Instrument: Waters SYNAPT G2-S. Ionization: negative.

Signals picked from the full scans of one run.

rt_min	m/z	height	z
10.00	563.336	6.1e2	-
10.00	835.419	5.5e2	-
10.02	704.376	1.6e3	-
10.02	753.514	1.2e3	-
10.02	821.509	1.0e3	-
10.02	535.306	9.5e2	-
10.02	855.656	5.9e2	-
10.02	667.251	5.7e2	-
10.02	882.509	5.3e2	-
10.03	820.504	9.7e2	-
10.03	746.561	7.6e2	-
10.03	649.491	7.4e2	-
10.03	945.495	6.9e2	-
10.03	839.543	5.8e2	-
10.03	895.545	5.7e2	-
10.03	804.508	5.6e2	-
10.05	890.569	1.5e3	-
10.05	982.518	1.5e3	-
10.05	948.513	1.5e3	-
10.05	817.492	1.4e3	-
10.05	816.500	1.3e3	-
10.05	706.391	1.3e3	-
10.05	717.519	1.1e3	-
10.05	892.521	1.0e3	-
10.05	694.476	8.2e2	-
10.05	827.546	7.8e2	-
10.05	897.544	7.2e2	-
10.05	800.543	7.2e2	-
10.07	891.483	1.3e3	1
10.07	896.570	8.9e2	-
10.07	717.470	5.0e2	-
10.10	838.541	1.5e3	-
10.10	808.495	1.4e3	-
10.10	676.344	9.4e2	-
10.10	803.626	8.9e2	-
10.10	383.352	7.8e2	-
10.10	705.380	7.6e2	-
10.10	904.519	6.9e2	-
10.10	845.543	6.1e2	-
10.11	802.557	1.5e3	-
10.11	951.510	1.2e3	-
10.11	297.243	1.2e3	-
10.11	762.411	9.9e2	-
10.11	365.235	8.1e2	-
10.11	880.516	7.6e2	-
10.11	760.402	6.5e2	-
10.11	642.361	5.9e2	-
10.13	806.586	1.6e3	-
10.13	536.371	1.3e3	-
10.13	561.326	1.2e3	-
10.13	648.347	7.9e2	-
10.13	686.468	6.2e2	-
10.13	812.509	6.0e2	-
10.13	279.233	5.9e2	-
10.13	749.579	5.3e2	-
10.13	266.150	4.9e2	-
10.15	747.564	1.4e3	-
10.15	622.337	1.3e3	-
10.15	731.523	1.3e3	-
10.15	891.521	9.4e2	-
10.15	908.477	6.3e2	-
10.15	819.535	6.2e2	-
10.15	564.401	5.8e2	-
10.17	900.565	1.5e3	-
10.17	578.219	1.2e3	-
10.17	763.537	1.1e3	-
10.17	596.392	9.4e2	-
10.17	915.518	6.8e2	-
10.17	718.394	6.1e2	-
10.17	614.328	5.3e2	-
10.18	807.404	1.1e3	-
10.18	536.388	9.1e2	-
10.18	828.482	8.9e2	-
10.18	590.444	8.1e2	-
10.18	853.487	5.5e2	-
10.20	844.477	1.2e3	-
10.20	904.527	1.1e3	-
10.20	811.496	7.7e2	-
10.20	794.408	7.2e2	-
10.20	709.489	6.3e2	-
10.20	881.499	6.3e2	-
10.22	748.384	1.3e3	-
10.22	691.507	1.2e3	-
10.22	934.532	1.2e3	-
10.22	634.334	1.0e3	-
10.22	800.546	7.1e2	-
10.22	777.447	6.8e2	-
10.22	1027.472	6.8e2	-
10.23	495.309	1.3e3	-
10.23	875.488	1.3e3	-
10.23	909.493	9.9e2	-
10.23	855.519	9.2e2	-
10.23	754.498	9.1e2	-
10.23	687.542	7.0e2	-
10.25	524.300	1.4e3	-
10.25	766.535	1.3e3	-
10.25	850.507	1.2e3	-
10.25	652.387	1.1e3	-
10.25	624.423	1.1e3	-
10.25	821.410	8.5e2	-
10.25	933.496	6.7e2	-
10.25	718.504	6.2e2	-
10.25	914.570	4.9e2	-
10.28	876.493	1.3e3	-
10.28	650.365	1.2e3	-
10.28	764.511	1.1e3	-
10.28	668.455	1.0e3	-
10.28	853.507	8.8e2	-
10.28	926.499	8.0e2	-
10.28	875.497	7.7e2	-
10.28	744.484	7.3e2	-
10.28	845.545	6.7e2	-
10.28	827.548	6.4e2	-
10.30	849.511	1.2e3	-
10.30	766.501	1.1e3	-
10.30	763.540	1.1e3	-
10.30	855.504	8.6e2	-
10.30	843.458	8.3e2	-
10.30	935.544	7.4e2	-
10.30	928.529	6.2e2	-
10.31	795.530	1.4e3	-
10.31	439.378	1.4e3	-
10.31	776.415	1.1e3	-
10.31	419.256	5.1e2	-
10.33	822.509	1.5e3	1
10.33	809.540	1.4e3	-
10.33	879.519	1.3e3	-
10.33	834.429	1.1e3	-
10.33	785.525	1.0e3	-
10.33	136.892	9.1e2	-
10.33	650.440	8.7e2	-
10.33	793.514	8.3e2	-
10.33	809.412	7.2e2	-
10.35	876.474	1.2e3	-
10.35	788.517	1.1e3	-
10.35	681.270	1.0e3	-
10.35	878.544	1.0e3	-
10.35	887.438	9.7e2	-
10.35	781.546	8.7e2	-
10.35	765.491	8.4e2	-
10.35	621.370	8.1e2	-
10.35	938.464	7.7e2	-
10.35	908.463	7.6e2	-
10.35	806.568	6.3e2	-
10.35	648.350	6.2e2	-
10.37	495.338	1.2e3	-
10.37	826.539	1.0e3	-
10.37	653.238	8.8e2	-
10.37	968.450	8.5e2	-
10.37	852.523	7.6e2	-
10.37	744.405	7.4e2	-
10.37	830.431	7.3e2	-
10.37	309.174	5.8e2	-
10.38	895.566	1.5e3	1
10.38	819.521	1.4e3	-
10.38	882.441	1.4e3	1
10.38	794.398	1.4e3	-
10.38	808.537	1.3e3	-
10.38	839.431	1.0e3	-
10.38	895.516	9.6e2	-
10.38	850.552	9.2e2	-
10.38	781.487	8.3e2	-
10.38	761.494	8.2e2	-
10.38	859.441	7.8e2	-
10.38	831.419	7.6e2	-
10.38	791.600	5.3e2	-
10.40	850.449	1.3e3	-
10.40	795.510	1.3e3	-
10.40	864.525	1.2e3	-
10.40	929.528	1.2e3	-
10.40	674.340	1.2e3	-
10.40	877.543	9.8e2	-
10.40	922.439	8.9e2	-
10.40	875.551	7.0e2	-
10.42	951.519	1.4e3	-
10.42	791.432	1.4e3	-
10.42	871.442	1.1e3	-
10.42	881.521	1.0e3	-
10.42	824.559	7.9e2	-
10.43	886.453	1.3e3	-
10.43	925.502	1.0e3	-
10.43	803.546	9.9e2	-
10.43	816.529	9.8e2	-
10.43	901.492	7.0e2	-
10.43	1012.489	6.8e2	-
10.46	770.501	1.1e3	-
10.46	969.471	9.8e2	-
10.46	895.511	7.8e2	-
10.46	887.475	5.6e2	-
10.48	843.464	1.1e3	-
10.48	855.508	1.1e3	-
10.48	583.197	1.0e3	-
10.48	917.535	9.3e2	-
10.48	791.384	9.1e2	-
10.48	805.426	8.5e2	-
10.48	829.436	8.0e2	-
10.48	725.497	7.8e2	-
10.48	917.485	7.2e2	-
10.48	792.431	6.8e2	-
10.50	870.553	1.2e3	-
